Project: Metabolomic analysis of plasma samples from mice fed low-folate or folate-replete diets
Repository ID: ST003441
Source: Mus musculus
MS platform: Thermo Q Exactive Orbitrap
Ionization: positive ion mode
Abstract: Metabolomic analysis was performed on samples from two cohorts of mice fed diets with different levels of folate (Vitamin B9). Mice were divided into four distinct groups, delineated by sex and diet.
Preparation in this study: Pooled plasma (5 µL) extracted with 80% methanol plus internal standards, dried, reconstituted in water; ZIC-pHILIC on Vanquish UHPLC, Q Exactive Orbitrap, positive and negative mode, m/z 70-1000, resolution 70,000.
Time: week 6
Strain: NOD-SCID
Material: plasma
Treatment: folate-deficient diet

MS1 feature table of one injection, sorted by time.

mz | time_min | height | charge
190.071 | 3.42 | 6.3e4 | -
74.068 | 3.42 | 6.2e4 | -
195.077 | 3.44 | 2.7e5 | -
167.082 | 3.44 | 2.6e5 | -
242.284 | 3.44 | 1.5e5 | -
263.102 | 3.44 | 1.4e5 | -
901.803 | 3.44 | 1.0e5 | -
331.150 | 3.44 | 1.0e5 | -
896.768 | 3.44 | 8.9e4 | -
234.918 | 3.44 | 5.9e4 | -
114.128 | 3.46 | 1.4e5 | -
282.191 | 3.46 | 6.1e4 | -
211.144 | 3.48 | 1.6e5 | -
353.207 | 3.48 | 1.4e5 | -
234.084 | 3.48 | 6.8e4 | -
120.056 | 3.48 | 6.3e4 | -
92.045 | 3.50 | 6.5e4 | -
864.576 | 3.50 | 6.4e4 | -
185.092 | 3.52 | 5.1e5 | -
233.092 | 3.52 | 2.0e5 | -
269.095 | 3.52 | 1.4e5 | -
286.103 | 3.52 | 1.2e5 | -
112.051 | 3.52 | 1.2e5 | -
192.138 | 3.52 | 7.0e4 | -
89.618 | 3.52 | 6.5e4 | -
394.189 | 3.52 | 6.0e4 | -
127.039 | 3.54 | 2.6e5 | -
86.951 | 3.54 | 9.2e4 | -
182.085 | 3.54 | 8.9e4 | -
746.568 | 3.54 | 6.3e4 | -
98.060 | 3.54 | 6.3e4 | -
215.103 | 3.54 | 6.1e4 | -
160.133 | 3.56 | 3.7e5 | -
156.063 | 3.56 | 3.2e5 | -
876.798 | 3.56 | 1.7e5 | -
141.004 | 3.56 | 8.7e4 | -
252.079 | 3.56 | 6.4e4 | -
145.061 | 3.56 | 6.1e4 | -
212.081 | 3.58 | 1.4e5 | -
263.139 | 3.58 | 7.0e4 | -
279.134 | 3.58 | 6.7e4 | -
154.061 | 3.60 | 3.7e5 | -
262.201 | 3.60 | 1.5e5 | -
452.737 | 3.60 | 1.1e5 | -
173.117 | 3.60 | 9.9e4 | -
415.133 | 3.60 | 7.2e4 | -
846.751 | 3.60 | 6.9e4 | -
253.180 | 3.60 | 6.2e4 | -
775.392 | 3.62 | 7.2e4 | -
244.133 | 3.62 | 6.7e4 | -
691.620 | 3.62 | 6.6e4 | -
452.322 | 3.62 | 6.2e4 | -
212.105 | 3.64 | 2.9e5 | -
142.086 | 3.64 | 2.3e5 | -
97.076 | 3.64 | 1.5e5 | -
84.056 | 3.64 | 1.2e5 | -
113.035 | 3.64 | 8.0e4 | -
163.098 | 3.64 | 7.4e4 | -
829.753 | 3.64 | 6.2e4 | -
115.087 | 3.64 | 6.1e4 | -
121.040 | 3.66 | 2.8e5 | -
84.508 | 3.66 | 1.7e5 | -
377.145 | 3.66 | 1.2e5 | -
120.044 | 3.66 | 8.6e4 | -
216.123 | 3.66 | 8.3e4 | -
120.081 | 3.66 | 6.6e4 | -
178.108 | 3.66 | 6.3e4 | -
92.045 | 3.66 | 6.3e4 | -
240.102 | 3.66 | 6.1e4 | -
212.179 | 3.68 | 1.1e5 | -
288.144 | 3.68 | 8.5e4 | -
204.123 | 3.68 | 7.5e4 | -
148.087 | 3.68 | 6.7e4 | -
184.097 | 3.68 | 6.4e4 | -
837.547 | 3.68 | 5.8e4 | -
281.149 | 3.70 | 9.4e4 | -
253.118 | 3.70 | 9.0e4 | -
774.597 | 3.70 | 6.3e4 | -
243.207 | 3.70 | 6.0e4 | -
330.154 | 3.72 | 3.8e5 | 1
118.123 | 3.72 | 3.1e5 | -
312.144 | 3.72 | 2.5e5 | -
205.118 | 3.72 | 1.0e5 | -
901.803 | 3.72 | 8.8e4 | -
86.951 | 3.72 | 8.6e4 | -
143.154 | 3.72 | 8.3e4 | -
417.114 | 3.72 | 7.0e4 | -
175.148 | 3.72 | 6.8e4 | -
169.122 | 3.72 | 6.4e4 | -
212.014 | 3.74 | 1.5e5 | -
418.107 | 3.74 | 9.2e4 | -
196.097 | 3.74 | 6.8e4 | -
135.117 | 3.74 | 5.9e4 | -
897.772 | 3.74 | 5.9e4 | -
414.141 | 3.76 | 3.1e5 | -
434.038 | 3.76 | 8.9e4 | -
312.130 | 3.76 | 6.8e4 | -
150.121 | 3.76 | 6.7e4 | -
714.617 | 3.76 | 6.7e4 | -
149.071 | 3.76 | 6.4e4 | -
768.588 | 3.76 | 6.1e4 | -
151.061 | 3.78 | 1.6e5 | -
241.093 | 3.78 | 9.1e4 | -
90.065 | 3.78 | 6.4e4 | -
87.175 | 3.78 | 6.1e4 | -
252.049 | 3.78 | 6.1e4 | -
271.074 | 3.80 | 1.4e5 | -
877.802 | 3.80 | 1.3e5 | -
159.113 | 3.80 | 7.8e4 | -
903.818 | 3.80 | 6.4e4 | -
744.553 | 3.80 | 6.4e4 | -
91.971 | 3.80 | 6.0e4 | -
199.169 | 3.82 | 1.4e5 | -
900.799 | 3.82 | 1.2e5 | -
239.149 | 3.82 | 5.8e4 | -
416.110 | 3.84 | 2.9e5 | -
150.055 | 3.84 | 2.8e5 | -
84.508 | 3.84 | 1.7e5 | -
132.102 | 3.84 | 9.5e4 | -
92.008 | 3.84 | 8.4e4 | -
229.199 | 3.84 | 7.7e4 | -
92.045 | 3.84 | 6.8e4 | -
246.134 | 3.84 | 6.6e4 | -
166.117 | 3.84 | 6.4e4 | -
338.341 | 3.84 | 6.1e4 | -
400.887 | 3.84 | 6.1e4 | -
127.075 | 3.84 | 5.9e4 | -
168.066 | 3.86 | 3.1e5 | -
229.155 | 3.86 | 2.2e5 | -
267.171 | 3.86 | 6.8e4 | -
322.910 | 3.86 | 5.8e4 | -
212.081 | 3.88 | 1.5e5 | -
212.109 | 3.90 | 1.3e5 | -
234.918 | 3.90 | 6.8e4 | -
209.102 | 3.92 | 9.7e4 | -
225.087 | 3.92 | 6.9e4 | -
137.071 | 3.92 | 6.1e4 | -
85.076 | 3.94 | 3.1e5 | -
231.134 | 3.94 | 2.1e5 | -
380.173 | 3.94 | 8.5e4 | -
86.951 | 3.94 | 8.0e4 | -
90.066 | 3.94 | 6.6e4 | -
922.784 | 3.94 | 6.2e4 | -
200.128 | 3.94 | 6.1e4 | -
279.232 | 3.94 | 6.0e4 | -
120.066 | 3.96 | 1.5e5 | -
253.093 | 3.96 | 9.6e4 | -
200.165 | 3.96 | 6.3e4 | -
186.160 | 3.96 | 6.1e4 | -
148.087 | 3.98 | 5.7e4 | -
137.046 | 4.00 | 2.1e5 | -
873.771 | 4.00 | 8.2e4 | -
899.787 | 4.00 | 7.9e4 | -
85.076 | 4.02 | 4.1e5 | -
188.071 | 4.02 | 1.1e5 | -
87.510 | 4.02 | 9.6e4 | -
160.076 | 4.02 | 7.4e4 | -
841.067 | 4.02 | 5.8e4 | -
206.081 | 4.04 | 5.0e5 | -
268.104 | 4.04 | 1.8e5 | -
212.176 | 4.04 | 1.6e5 | -
261.121 | 4.04 | 1.3e5 | -
151.087 | 4.04 | 9.9e4 | -
232.118 | 4.04 | 8.1e4 | -
84.620 | 4.04 | 7.1e4 | -
462.146 | 4.04 | 6.1e4 | -
313.176 | 4.06 | 3.6e5 | 1
169.061 | 4.06 | 1.8e5 | -
254.102 | 4.06 | 7.6e4 | -
144.102 | 4.06 | 7.1e4 | -
91.971 | 4.06 | 7.0e4 | -
702.561 | 4.06 | 5.9e4 | -
365.207 | 4.08 | 4.4e5 | -
188.165 | 4.08 | 8.0e4 | -
252.997 | 4.08 | 6.6e4 | -
318.939 | 4.08 | 6.3e4 | -
257.981 | 4.10 | 2.2e5 | -
261.144 | 4.10 | 1.3e5 | -
848.767 | 4.10 | 9.0e4 | -
127.087 | 4.10 | 5.9e4 | -
243.134 | 4.12 | 8.8e4 | -
227.103 | 4.12 | 8.8e4 | -
139.075 | 4.12 | 8.0e4 | -
205.118 | 4.12 | 5.7e4 | -
136.076 | 4.14 | 2.1e5 | -
212.015 | 4.14 | 1.6e5 | -
212.081 | 4.14 | 1.5e5 | -
190.107 | 4.14 | 1.4e5 | -
156.102 | 4.14 | 1.3e5 | -
180.102 | 4.14 | 1.0e5 | -
182.085 | 4.14 | 6.3e4 | -
197.129 | 4.16 | 2.7e5 | -
224.092 | 4.16 | 2.3e5 | -
257.113 | 4.16 | 1.7e5 | -
182.081 | 4.16 | 1.2e5 | -
92.045 | 4.16 | 6.4e4 | -
212.164 | 4.16 | 5.7e4 | -
136.022 | 4.18 | 1.9e5 | -
84.508 | 4.18 | 1.5e5 | -
255.134 | 4.18 | 1.0e5 | -
87.511 | 4.18 | 9.0e4 | -
244.118 | 4.18 | 7.1e4 | -
714.617 | 4.18 | 7.0e4 | -
252.049 | 4.18 | 6.2e4 | -
125.096 | 4.18 | 5.8e4 | -
245.113 | 4.18 | 5.7e4 | -
135.106 | 4.18 | 5.6e4 | -
189.123 | 4.20 | 7.3e4 | -
215.103 | 4.20 | 6.4e4 | -
902.814 | 4.22 | 1.2e5 | 1
178.086 | 4.22 | 1.2e5 | -
92.008 | 4.22 | 8.9e4 | -
843.070 | 4.22 | 8.2e4 | -
91.971 | 4.22 | 7.0e4 | -
154.098 | 4.22 | 6.0e4 | -
396.916 | 4.24 | 1.4e5 | -
258.108 | 4.24 | 8.9e4 | -
123.040 | 4.24 | 5.8e4 | -
322.910 | 4.26 | 7.4e4 | -
225.123 | 4.28 | 7.0e4 | -
172.097 | 4.30 | 3.1e5 | -
391.960 | 4.30 | 1.4e5 | -
775.058 | 4.30 | 9.7e4 | -
100.112 | 4.30 | 8.1e4 | -
155.082 | 4.30 | 6.7e4 | -
188.038 | 4.32 | 7.6e4 | -
897.771 | 4.32 | 6.2e4 | -
126.066 | 4.34 | 4.9e5 | -
176.083 | 4.36 | 1.6e5 | -
84.508 | 4.36 | 1.3e5 | -
199.108 | 4.36 | 1.0e5 | -
146.118 | 4.38 | 5.8e4 | -
212.081 | 4.40 | 1.3e5 | -
229.118 | 4.40 | 7.3e4 | -
246.134 | 4.40 | 5.7e4 | -
136.062 | 4.42 | 3.9e5 | -
212.105 | 4.42 | 2.9e5 | -
217.118 | 4.42 | 2.6e5 | -
176.038 | 4.42 | 1.4e5 | -
176.030 | 4.42 | 1.0e5 | -
836.411 | 4.42 | 7.7e4 | -
192.102 | 4.42 | 7.1e4 | -
92.045 | 4.44 | 7.3e4 | -
71.085 | 4.44 | 6.7e4 | -
899.787 | 4.44 | 5.9e4 | -
271.092 | 4.46 | 1.5e5 | -
132.066 | 4.46 | 1.1e5 | -
176.152 | 4.46 | 9.7e4 | -
223.108 | 4.46 | 9.1e4 | -
87.510 | 4.46 | 7.0e4 | -
130.032 | 4.46 | 6.1e4 | -
164.092 | 4.48 | 1.6e5 | -
240.123 | 4.48 | 1.0e5 | -
304.899 | 4.48 | 8.3e4 | -
91.971 | 4.48 | 8.2e4 | -
121.028 | 4.48 | 7.1e4 | -
621.815 | 4.48 | 6.4e4 | -
231.143 | 4.50 | 1.9e5 | -
222.113 | 4.50 | 1.7e5 | -
125.082 | 4.50 | 1.4e5 | -
84.508 | 4.50 | 1.4e5 | -
275.164 | 4.50 | 8.3e4 | -
254.140 | 4.50 | 6.8e4 | -
838.627 | 4.50 | 6.1e4 | -
135.117 | 4.50 | 5.9e4 | -
788.670 | 4.50 | 5.8e4 | -
328.202 | 4.50 | 5.7e4 | -
103.087 | 4.52 | 5.0e5 | -
115.087 | 4.52 | 2.8e5 | -
110.071 | 4.52 | 2.6e5 | -
151.097 | 4.52 | 2.1e5 | -
136.087 | 4.52 | 1.4e5 | -
137.082 | 4.52 | 1.4e5 | -
142.098 | 4.52 | 1.1e5 | -
112.076 | 4.52 | 8.0e4 | -
139.075 | 4.52 | 5.9e4 | -
160.097 | 4.54 | 2.0e5 | -
272.150 | 4.54 | 1.7e5 | -
186.076 | 4.54 | 1.1e5 | -
210.134 | 4.54 | 9.2e4 | -
182.085 | 4.54 | 8.6e4 | -
92.045 | 4.54 | 8.3e4 | -
273.144 | 4.54 | 7.5e4 | -
205.134 | 4.54 | 6.6e4 | -
116.115 | 4.54 | 6.1e4 | -
176.084 | 4.56 | 3.1e5 | -
250.988 | 4.56 | 1.4e5 | -
212.128 | 4.56 | 1.3e5 | -
382.876 | 4.56 | 7.5e4 | -
115.069 | 4.58 | 5.2e5 | -
207.124 | 4.58 | 2.9e5 | -
139.042 | 4.58 | 2.1e5 | -
240.142 | 4.58 | 1.6e5 | -
128.082 | 4.58 | 1.5e5 | -
176.102 | 4.58 | 1.4e5 | -
84.508 | 4.58 | 1.3e5 | -
84.056 | 4.58 | 1.3e5 | -
238.119 | 4.58 | 1.1e5 | -
315.253 | 4.58 | 7.9e4 | -
288.144 | 4.58 | 6.0e4 | -
208.108 | 4.60 | 1.1e5 | -
234.918 | 4.60 | 7.1e4 | -
84.620 | 4.60 | 6.9e4 | -
195.113 | 4.60 | 6.8e4 | -
192.138 | 4.60 | 5.7e4 | -
198.074 | 4.62 | 3.7e5 | -
138.055 | 4.62 | 2.7e5 | -
177.089 | 4.62 | 2.0e5 | -
114.062 | 4.62 | 1.5e5 | -
99.055 | 4.62 | 1.1e5 | -
203.092 | 4.62 | 9.3e4 | -
100.039 | 4.62 | 8.0e4 | -
536.166 | 4.62 | 7.0e4 | -
169.097 | 4.62 | 6.1e4 | -
168.069 | 4.64 | 5.9e5 | -
165.114 | 4.64 | 5.5e5 | 1
219.142 | 4.64 | 3.0e5 | -
158.081 | 4.64 | 2.7e5 | -
226.107 | 4.64 | 2.1e5 | -
117.080 | 4.64 | 1.7e5 | -
242.100 | 4.64 | 1.7e5 | -
85.028 | 4.64 | 1.3e5 | -
254.069 | 4.64 | 8.6e4 | -
775.392 | 4.64 | 7.9e4 | -
140.071 | 4.64 | 7.6e4 | -
139.112 | 4.64 | 6.3e4 | -
171.077 | 4.66 | 3.8e5 | -
131.034 | 4.66 | 3.3e5 | -
115.063 | 4.66 | 2.3e5 | -
139.067 | 4.66 | 1.4e5 | -
136.048 | 4.66 | 1.3e5 | -
167.107 | 4.66 | 8.8e4 | -
172.060 | 4.66 | 8.6e4 | -
280.162 | 4.66 | 8.5e4 | -
842.736 | 4.66 | 8.3e4 | -
123.040 | 4.66 | 6.5e4 | -
173.081 | 4.66 | 6.2e4 | -
129.105 | 4.68 | 3.1e5 | -
329.005 | 4.68 | 2.8e5 | -
233.163 | 4.68 | 1.6e5 | -
89.090 | 4.68 | 1.3e5 | -
115.075 | 4.68 | 1.2e5 | -
227.125 | 4.68 | 1.2e5 | -
292.065 | 4.68 | 1.0e5 | -
210.113 | 4.68 | 9.1e4 | -
86.071 | 4.68 | 8.4e4 | -
86.951 | 4.68 | 7.7e4 | -
220.033 | 4.68 | 6.7e4 | -
169.086 | 4.68 | 6.0e4 | -
236.916 | 4.68 | 5.9e4 | -
462.146 | 4.68 | 5.7e4 | -
166.072 | 4.70 | 7.0e5 | 1
325.154 | 4.70 | 5.1e5 | 1
98.071 | 4.70 | 3.7e5 | -
327.264 | 4.70 | 3.4e5 | 1
97.076 | 4.70 | 1.3e5 | -
91.971 | 4.70 | 9.0e4 | -
171.117 | 4.70 | 7.4e4 | -
318.300 | 4.70 | 7.1e4 | -
822.741 | 4.70 | 7.0e4 | -
176.106 | 4.70 | 7.0e4 | -
168.066 | 4.70 | 6.6e4 | -
328.172 | 4.72 | 5.6e5 | -
118.082 | 4.72 | 3.7e5 | -
116.079 | 4.72 | 1.9e5 | -
434.334 | 4.72 | 1.2e5 | -
452.322 | 4.72 | 7.6e4 | -
275.164 | 4.72 | 7.3e4 | -
144.102 | 4.72 | 5.8e4 | -
342.160 | 4.74 | 2.5e5 | -
339.141 | 4.74 | 1.8e5 | -
757.555 | 4.74 | 8.9e4 | -
177.055 | 4.74 | 7.2e4 | -
184.097 | 4.74 | 7.1e4 | -
154.123 | 4.74 | 5.8e4 | -
117.081 | 4.76 | 1.5e5 | -
117.119 | 4.76 | 9.4e4 | -
176.155 | 4.76 | 7.4e4 | -
98.060 | 4.76 | 6.2e4 | -
202.108 | 4.78 | 1.4e5 | -
248.064 | 4.78 | 1.0e5 | -
134.118 | 4.78 | 6.6e4 | -
329.176 | 4.78 | 6.2e4 | -
116.071 | 4.80 | 4.2e5 | -
215.139 | 4.80 | 2.3e5 | -
134.027 | 4.80 | 1.5e5 | -
190.098 | 4.80 | 1.3e5 | -
193.083 | 4.80 | 1.2e5 | -
84.396 | 4.80 | 1.2e5 | -
208.072 | 4.80 | 1.1e5 | -
137.046 | 4.80 | 1.0e5 | -
184.058 | 4.80 | 9.0e4 | -
88.039 | 4.80 | 8.9e4 | -
252.997 | 4.80 | 8.7e4 | -
848.766 | 4.80 | 8.1e4 | -
112.051 | 4.82 | 4.7e5 | -
212.080 | 4.82 | 1.5e5 | -
116.034 | 4.82 | 1.3e5 | -
183.102 | 4.82 | 8.9e4 | -
251.047 | 4.82 | 8.6e4 | -
